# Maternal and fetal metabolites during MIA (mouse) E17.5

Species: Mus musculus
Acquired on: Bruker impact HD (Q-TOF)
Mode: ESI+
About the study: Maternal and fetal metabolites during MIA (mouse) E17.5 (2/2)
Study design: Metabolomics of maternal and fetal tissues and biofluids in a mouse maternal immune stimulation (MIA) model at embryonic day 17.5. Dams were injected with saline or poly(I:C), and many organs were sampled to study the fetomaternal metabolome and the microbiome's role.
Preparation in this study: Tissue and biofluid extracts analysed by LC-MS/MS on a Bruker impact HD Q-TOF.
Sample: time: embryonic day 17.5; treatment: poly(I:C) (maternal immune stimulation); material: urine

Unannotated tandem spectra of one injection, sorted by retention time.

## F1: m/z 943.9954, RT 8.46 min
```
132.987; 90
143.055; 123
175.040; 98
231.099; 119
320.942; 106
336.893; 102
340.131; 98
349.132; 94
370.969; 82
423.931; 143
451.291; 86
452.869; 82
456.977; 90
464.840; 82
496.869; 111
603.729; 119
685.004; 94
736.507; 111
790.798; 143
929.047; 139
941.950; 172
943.987; 999
```

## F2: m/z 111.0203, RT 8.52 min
```
87.004; 479
88.005; 400
89.002; 124
92.951; 91
96.010; 310
96.949; 99
97.009; 999
98.009; 227
99.012; 235
100.014; 380
102.942; 70
106.014; 793
107.013; 223
108.014; 165
109.021; 747
```

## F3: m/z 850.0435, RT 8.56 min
```
83.020; 90
114.052; 78
197.122; 102
212.910; 78
243.939; 75
244.091; 84
299.127; 87
318.917; 81
319.935; 81
337.948; 75
371.763; 78
434.940; 84
451.949; 75
452.931; 132
563.963; 90
591.859; 75
674.625; 105
675.981; 180
807.919; 117
808.001; 999
809.011; 135
850.048; 444
```

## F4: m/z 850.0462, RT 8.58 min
```
117.092; 82
200.954; 52
245.947; 59
257.931; 56
276.935; 48
299.935; 65
412.804; 50
446.994; 54
451.949; 52
452.915; 46
543.967; 91
576.288; 52
635.980; 58
693.704; 52
731.056; 69
795.016; 48
803.152; 52
804.702; 59
807.887; 52
808.002; 999
809.004; 236
850.047; 301
```

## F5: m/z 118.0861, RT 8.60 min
```
76.929; 41
100.115; 54
108.013; 59
118.085; 999
```

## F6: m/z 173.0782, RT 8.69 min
```
87.047; 122
125.987; 98
130.048; 151
149.955; 102
150.012; 208
168.024; 110
173.079; 999
```

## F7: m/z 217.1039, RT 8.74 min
```
87.954; 54
133.979; 109
151.941; 82
185.129; 150
217.103; 999
```

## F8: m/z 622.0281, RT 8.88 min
```
125.991; 130
175.033; 147
225.936; 134
240.835; 122
243.932; 105
306.926; 193
314.916; 105
319.953; 101
321.982; 126
333.940; 109
335.215; 109
344.895; 105
413.993; 134
417.717; 105
537.846; 122
540.015; 235
544.944; 109
608.643; 126
612.863; 134
619.394; 155
620.285; 105
622.026; 999
```

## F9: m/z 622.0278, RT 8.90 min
```
149.017; 72
180.976; 70
183.955; 90
208.935; 103
247.930; 101
269.935; 70
311.934; 67
317.838; 114
323.009; 72
323.274; 85
351.961; 75
373.956; 59
421.803; 72
455.963; 90
470.758; 70
477.775; 70
477.991; 77
540.013; 147
567.801; 62
619.366; 181
620.369; 124
622.031; 999
```

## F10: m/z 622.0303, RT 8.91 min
```
80.947; 489
83.021; 510
264.925; 489
267.937; 999
269.931; 510
279.173; 591
289.945; 734
291.005; 734
352.791; 489
358.778; 632
386.844; 489
391.985; 611
393.974; 489
427.856; 652
465.133; 652
499.782; 734
521.021; 510
540.005; 734
551.158; 550
558.019; 877
561.846; 510
562.717; 673
```

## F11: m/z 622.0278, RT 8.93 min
```
224.885; 105
227.931; 85
268.839; 79
279.949; 79
301.078; 72
329.964; 174
335.221; 92
338.193; 72
350.873; 75
413.676; 88
413.979; 75
430.885; 82
467.869; 85
519.873; 98
529.036; 105
530.037; 88
584.177; 85
614.602; 79
619.355; 134
619.401; 105
620.400; 88
622.026; 999
```

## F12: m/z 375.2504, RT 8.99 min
```
158.953; 45
186.106; 42
194.100; 55
218.869; 38
244.114; 28
249.107; 78
250.038; 38
308.165; 28
311.878; 19
314.938; 23
317.211; 31
326.922; 20
327.829; 25
332.809; 30
373.216; 44
375.250; 999
```

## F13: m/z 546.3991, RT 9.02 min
```
89.058; 164
121.061; 71
123.071; 57
129.946; 57
133.084; 134
177.113; 103
209.116; 63
231.181; 61
247.206; 90
248.207; 88
291.236; 71
292.241; 88
313.276; 63
317.261; 88
404.262; 76
433.482; 71
453.956; 61
499.755; 61
510.195; 71
529.376; 210
530.377; 105
546.406; 999
```

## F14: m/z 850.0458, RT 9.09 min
```
174.908; 51
201.859; 67
202.247; 47
230.927; 51
232.947; 53
236.958; 51
263.093; 45
317.942; 43
319.945; 45
331.408; 51
339.924; 43
359.948; 65
440.716; 55
609.637; 45
660.707; 59
675.988; 76
694.986; 47
716.856; 45
807.904; 98
808.001; 999
809.003; 190
850.049; 437
```

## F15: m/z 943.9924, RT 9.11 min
```
181.096; 89
197.107; 67
201.116; 67
238.237; 75
371.164; 67
444.354; 75
476.886; 86
480.699; 61
501.996; 58
561.825; 75
693.346; 61
722.965; 114
723.508; 67
734.851; 72
745.052; 64
758.471; 64
832.805; 67
859.006; 67
876.825; 103
883.861; 70
887.931; 72
943.992; 999
```

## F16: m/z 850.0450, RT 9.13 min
```
175.140; 56
228.909; 50
228.932; 50
245.947; 80
357.945; 58
359.948; 50
460.948; 70
481.688; 52
563.969; 62
576.316; 54
625.320; 48
675.977; 96
715.070; 48
722.152; 50
735.233; 64
752.240; 50
785.002; 50
808.004; 999
809.005; 224
810.009; 84
847.587; 74
850.041; 663
```

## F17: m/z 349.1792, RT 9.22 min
```
109.101; 160
150.089; 84
165.116; 88
173.135; 84
194.113; 72
198.058; 61
210.005; 149
216.994; 65
218.929; 118
235.032; 114
243.098; 61
252.094; 72
255.907; 72
266.827; 69
274.970; 114
288.921; 76
289.845; 61
294.880; 126
303.296; 156
305.938; 72
347.226; 76
349.178; 999
```

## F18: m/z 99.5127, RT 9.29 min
```
78.000; 378
84.945; 227
87.004; 193
88.005; 411
88.018; 344
91.008; 243
92.947; 176
96.003; 269
97.011; 999
97.031; 201
97.999; 201
```

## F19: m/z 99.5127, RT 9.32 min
```
79.018; 252
82.010; 191
87.003; 153
88.018; 526
89.002; 221
96.010; 549
96.091; 191
97.009; 999
```

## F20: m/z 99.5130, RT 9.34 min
```
86.987; 149
87.003; 467
88.006; 278
96.014; 154
97.010; 999
98.008; 244
```

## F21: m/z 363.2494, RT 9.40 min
```
83.025; 88
135.028; 82
179.131; 105
182.879; 99
184.074; 48
210.148; 139
226.943; 48
234.964; 65
265.132; 68
267.887; 78
276.860; 85
301.155; 95
302.846; 78
303.192; 119
304.885; 61
305.204; 61
321.247; 78
330.052; 78
339.226; 75
341.859; 88
361.141; 68
363.250; 999
```

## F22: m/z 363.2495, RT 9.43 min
```
85.101; 70
132.988; 73
149.019; 73
162.913; 64
200.977; 90
210.010; 67
214.991; 67
220.901; 67
248.875; 67
262.914; 82
274.886; 67
286.860; 64
295.952; 93
300.836; 105
301.086; 64
302.874; 87
303.879; 87
316.808; 84
319.886; 64
322.934; 90
352.831; 70
363.247; 999
```

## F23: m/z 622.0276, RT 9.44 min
```
124.999; 83
178.944; 67
184.963; 102
208.908; 86
215.065; 76
215.918; 76
244.936; 99
245.990; 92
254.924; 95
322.174; 76
327.134; 80
404.743; 70
436.776; 80
456.751; 80
468.357; 76
512.778; 95
535.729; 70
554.168; 99
619.356; 134
619.439; 207
620.436; 124
622.031; 999
```

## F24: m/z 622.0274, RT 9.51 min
```
83.020; 63
143.050; 61
182.078; 80
226.964; 68
227.929; 70
243.897; 102
248.918; 102
292.922; 68
313.201; 63
379.006; 73
390.800; 68
412.800; 80
438.828; 68
475.997; 95
520.722; 87
535.830; 70
558.017; 73
618.456; 75
619.366; 124
619.434; 298
620.463; 92
622.029; 999
```

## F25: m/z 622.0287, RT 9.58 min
```
158.963; 65
164.962; 67
257.144; 84
287.951; 70
291.011; 79
322.244; 70
378.997; 73
414.952; 67
424.133; 81
476.741; 70
486.029; 70
497.984; 67
505.834; 90
539.999; 135
558.032; 140
580.735; 73
618.430; 76
619.356; 104
619.440; 999
620.393; 67
620.443; 247
622.028; 977
```

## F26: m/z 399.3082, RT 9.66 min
```
116.968; 60
142.080; 42
157.898; 51
175.029; 42
176.971; 73
186.063; 40
205.020; 38
231.080; 36
311.293; 55
326.844; 45
337.100; 40
338.863; 45
342.177; 33
342.898; 89
354.901; 51
357.029; 51
357.799; 36
364.088; 56
369.730; 40
378.841; 53
392.846; 58
399.309; 999
```

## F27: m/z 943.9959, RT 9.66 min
```
83.021; 144
143.056; 107
144.016; 51
175.032; 65
220.058; 62
424.717; 59
456.824; 68
490.236; 54
519.889; 90
607.634; 54
611.577; 71
639.619; 65
656.617; 54
679.645; 54
761.847; 51
767.552; 56
785.448; 59
813.961; 59
866.056; 85
905.025; 96
909.204; 79
943.989; 999
```

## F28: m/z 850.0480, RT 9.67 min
```
87.050; 64
175.982; 70
184.898; 54
244.925; 82
248.907; 64
328.979; 78
351.953; 58
429.218; 64
473.364; 58
523.942; 58
620.562; 58
656.670; 58
675.991; 169
778.770; 54
802.042; 60
807.841; 130
807.903; 103
808.000; 999
808.190; 91
808.998; 179
809.866; 51
850.050; 299
```

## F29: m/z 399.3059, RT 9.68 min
```
80.947; 90
182.999; 75
184.884; 86
231.083; 94
253.943; 79
271.974; 86
312.295; 83
314.825; 124
321.097; 75
327.219; 113
331.222; 90
332.957; 98
334.894; 83
344.770; 83
350.794; 86
355.081; 86
356.835; 105
373.817; 79
373.925; 75
379.289; 75
397.333; 105
399.306; 999
```

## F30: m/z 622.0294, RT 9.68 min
```
184.887; 70
195.147; 76
210.921; 67
212.919; 121
227.923; 67
289.943; 73
291.034; 73
291.269; 70
307.060; 67
309.955; 90
318.010; 70
319.264; 84
331.968; 62
334.274; 76
371.965; 62
429.713; 95
455.984; 81
540.975; 76
579.674; 90
619.435; 81
620.434; 65
622.031; 999
```

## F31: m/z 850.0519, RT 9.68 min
```
83.019; 88
87.042; 45
203.125; 53
234.965; 75
245.939; 75
248.914; 101
276.007; 48
287.009; 41
415.750; 45
451.955; 101
541.208; 70
563.973; 90
675.969; 103
710.803; 45
711.730; 53
717.701; 56
767.697; 60
807.880; 108
807.999; 999
808.992; 120
847.661; 50
850.043; 632
```

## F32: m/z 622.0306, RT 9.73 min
```
157.122; 85
202.921; 82
206.969; 65
245.933; 62
246.917; 215
258.862; 65
267.939; 141
282.938; 65
285.954; 68
292.923; 65
307.906; 65
353.928; 65
393.975; 96
396.944; 71
407.856; 79
418.764; 65
442.281; 96
565.034; 76
597.048; 76
618.830; 65
619.362; 65
622.025; 999
```

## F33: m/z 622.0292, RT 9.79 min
```
125.988; 79
165.950; 161
178.957; 102
185.950; 87
243.941; 87
248.919; 94
257.011; 87
325.272; 90
329.958; 87
334.935; 98
366.937; 90
393.966; 98
440.989; 114
444.728; 98
454.864; 83
466.947; 87
526.596; 98
540.004; 114
549.025; 102
619.369; 303
619.437; 114
622.027; 999
```

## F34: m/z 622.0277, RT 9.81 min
```
162.910; 87
208.874; 78
231.930; 69
241.990; 72
245.937; 75
257.910; 87
264.771; 75
265.944; 72
269.930; 171
324.270; 75
390.781; 75
397.333; 78
402.996; 66
435.228; 78
463.794; 102
498.320; 75
512.002; 81
540.034; 105
576.571; 84
584.229; 114
620.365; 96
622.031; 999
```

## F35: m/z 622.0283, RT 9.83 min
```
171.100; 91
184.890; 65
226.974; 71
245.940; 71
276.923; 68
292.921; 88
314.214; 88
331.951; 130
393.193; 109
426.929; 71
439.822; 106
468.877; 68
475.999; 103
477.714; 80
477.981; 74
486.306; 68
517.814; 88
589.028; 77
601.433; 71
619.435; 68
620.356; 71
622.029; 999
```

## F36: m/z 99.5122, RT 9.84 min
```
87.005; 457
88.002; 584
96.007; 648
97.011; 999
```

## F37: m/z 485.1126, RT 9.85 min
```
80.948; 29
83.016; 39
174.988; 33
225.055; 44
245.024; 46
258.932; 43
259.169; 32
280.863; 29
299.062; 39
314.166; 33
314.796; 39
345.049; 29
352.067; 35
412.876; 54
414.835; 40
436.969; 40
441.391; 46
443.706; 29
443.829; 32
460.876; 35
483.406; 35
485.111; 999
```

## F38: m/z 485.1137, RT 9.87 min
```
184.072; 75
244.984; 79
278.255; 75
279.120; 83
282.937; 86
294.874; 71
322.951; 109
327.021; 86
363.855; 71
386.863; 94
395.145; 109
395.797; 71
396.821; 68
409.246; 64
421.194; 64
423.779; 101
445.782; 86
450.478; 120
457.326; 154
462.856; 75
482.379; 90
485.109; 999
```

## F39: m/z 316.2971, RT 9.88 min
```
116.107; 93
134.970; 49
149.054; 126
157.097; 44
161.968; 77
175.004; 39
201.885; 41
202.115; 95
219.895; 59
244.917; 72
256.213; 52
256.265; 999
257.270; 93
258.095; 52
263.075; 57
267.889; 54
272.295; 147
274.809; 57
274.913; 39
281.185; 54
292.967; 65
295.875; 75
```

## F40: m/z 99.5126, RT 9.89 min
```
87.003; 263
88.004; 999
88.023; 242
90.004; 263
90.944; 147
96.006; 704
97.010; 715
98.002; 263
```

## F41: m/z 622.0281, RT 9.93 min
```
83.020; 85
133.972; 119
185.964; 140
201.025; 109
204.970; 85
207.958; 126
266.784; 99
268.934; 78
270.921; 85
292.934; 89
300.800; 85
329.970; 116
415.975; 136
477.000; 78
502.754; 92
512.831; 82
540.000; 89
598.670; 89
619.364; 112
619.443; 119
620.313; 82
622.024; 999
```

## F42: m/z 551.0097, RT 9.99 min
```
81.032; 112
85.100; 153
228.832; 102
245.077; 116
249.041; 125
254.979; 177
265.130; 116
288.867; 121
329.872; 172
358.870; 121
434.884; 112
500.009; 149
515.987; 112
528.000; 395
528.209; 139
528.969; 195
530.013; 209
536.999; 999
537.502; 125
538.500; 186
539.510; 112
549.377; 144
```

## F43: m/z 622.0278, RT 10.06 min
```
162.910; 96
220.072; 84
284.944; 71
288.868; 90
289.941; 96
292.263; 78
308.938; 109
328.893; 71
351.963; 102
362.861; 81
389.695; 81
413.977; 133
468.680; 87
475.982; 109
477.981; 149
493.997; 78
556.629; 74
558.038; 133
564.869; 68
593.326; 81
619.456; 149
622.031; 999
```

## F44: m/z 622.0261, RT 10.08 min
```
129.090; 84
132.983; 68
156.015; 74
184.893; 110
247.939; 74
327.123; 71
337.099; 113
374.016; 71
402.813; 74
414.729; 68
420.802; 71
446.743; 87
455.988; 105
464.751; 71
485.728; 89
488.772; 103
494.010; 126
524.397; 71
530.970; 79
596.683; 71
619.389; 121
622.027; 999
```

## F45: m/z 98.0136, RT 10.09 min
```
87.004; 211
96.012; 999
98.013; 388
```

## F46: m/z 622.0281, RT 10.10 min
```
83.022; 89
97.103; 103
133.032; 92
185.874; 96
244.927; 89
245.258; 103
266.925; 100
288.930; 96
317.161; 110
352.881; 110
354.784; 117
372.799; 110
393.966; 142
400.734; 121
413.978; 128
415.964; 117
496.738; 103
590.519; 107
619.358; 153
619.406; 142
620.284; 96
622.032; 999
```

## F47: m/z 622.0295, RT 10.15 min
```
143.998; 65
175.034; 81
204.984; 116
247.930; 58
254.929; 78
269.937; 73
274.929; 86
287.946; 60
385.764; 63
393.966; 60
445.722; 63
447.312; 60
471.769; 63
475.993; 73
521.022; 83
556.041; 58
575.779; 60
581.017; 58
602.013; 88
619.354; 106
619.401; 96
622.033; 999
```

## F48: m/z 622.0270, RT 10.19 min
```
144.930; 89
186.965; 82
241.917; 96
247.934; 161
263.927; 113
294.022; 100
309.948; 86
311.955; 127
319.038; 79
352.946; 89
384.754; 86
393.974; 110
463.783; 79
464.715; 110
476.997; 151
515.688; 100
518.771; 96
540.008; 309
558.854; 93
619.372; 179
619.406; 96
622.027; 999
```

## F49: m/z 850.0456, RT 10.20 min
```
140.959; 51
167.932; 48
192.992; 45
212.917; 40
225.932; 46
230.928; 42
246.919; 40
317.901; 42
319.933; 55
360.961; 39
374.906; 42
426.800; 45
655.987; 56
676.007; 68
696.003; 48
807.885; 46
808.000; 999
808.541; 45
808.997; 144
809.992; 67
847.604; 54
850.044; 351
```

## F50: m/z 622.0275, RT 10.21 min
```
118.992; 80
146.921; 105
178.983; 77
184.896; 86
222.962; 73
247.935; 73
290.920; 99
292.924; 70
351.954; 73
380.904; 80
381.167; 73
400.737; 86
412.838; 96
455.976; 93
456.871; 102
539.999; 73
553.914; 86
558.018; 89
574.367; 121
582.754; 83
618.438; 93
622.028; 999
```

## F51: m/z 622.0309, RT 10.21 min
```
83.020; 100
168.951; 74
194.976; 77
232.923; 95
245.938; 139
247.937; 126
248.906; 67
351.956; 72
367.194; 74
393.965; 67
427.701; 85
475.986; 87
485.299; 72
499.574; 69
505.872; 67
540.001; 110
555.161; 77
589.842; 82
596.093; 74
607.040; 82
619.360; 146
622.032; 999
```

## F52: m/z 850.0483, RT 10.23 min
```
87.042; 58
151.063; 62
156.929; 66
181.047; 60
227.923; 102
245.943; 62
340.919; 76
416.851; 56
431.950; 86
479.971; 74
507.724; 56
523.954; 54
563.954; 70
635.961; 72
675.965; 64
690.410; 56
807.655; 64
808.006; 999
809.006; 126
809.992; 104
846.594; 58
850.053; 760
```

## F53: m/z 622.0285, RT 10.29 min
```
161.085; 97
176.962; 109
190.897; 97
212.918; 93
232.900; 153
243.049; 105
263.946; 93
269.933; 113
289.942; 113
291.944; 185
333.952; 97
356.861; 117
376.070; 117
413.952; 93
441.413; 105
485.726; 129
540.008; 93
541.007; 177
560.586; 125
577.027; 97
619.372; 560
622.024; 999
```

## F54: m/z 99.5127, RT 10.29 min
```
75.948; 244
87.002; 377
97.010; 999
97.030; 278
98.008; 488
```

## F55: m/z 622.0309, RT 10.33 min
```
123.137; 76
207.972; 108
265.944; 79
280.889; 145
331.954; 158
360.905; 112
361.960; 76
373.192; 72
393.988; 122
452.735; 79
500.849; 72
526.400; 89
539.680; 108
540.009; 99
546.314; 82
565.907; 102
570.270; 99
574.742; 72
597.196; 76
598.455; 105
619.360; 243
622.031; 999
```

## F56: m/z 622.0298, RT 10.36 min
```
189.955; 47
204.975; 62
247.928; 70
325.759; 45
326.810; 49
327.238; 47
354.125; 62
393.967; 51
403.900; 45
435.232; 47
442.743; 47
450.746; 45
502.716; 66
504.800; 54
526.411; 82
556.716; 45
557.063; 64
582.687; 78
584.728; 49
619.381; 54
620.388; 119
622.032; 999
```

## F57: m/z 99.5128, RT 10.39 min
```
92.928; 96
97.009; 999
98.006; 125
```

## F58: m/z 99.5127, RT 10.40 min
```
74.941; 111
79.001; 122
87.005; 280
89.002; 217
96.007; 125
97.010; 999
```

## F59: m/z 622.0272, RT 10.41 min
```
185.144; 106
200.957; 60
227.930; 67
233.175; 60
247.934; 62
330.023; 72
357.948; 70
393.957; 65
415.771; 60
495.006; 65
529.099; 91
540.008; 153
554.360; 62
556.269; 96
560.789; 62
561.709; 75
561.750; 62
575.357; 72
575.934; 83
619.253; 67
619.362; 160
622.028; 999
```

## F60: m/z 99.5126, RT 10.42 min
```
87.006; 525
88.008; 431
88.081; 129
96.988; 216
97.011; 999
```
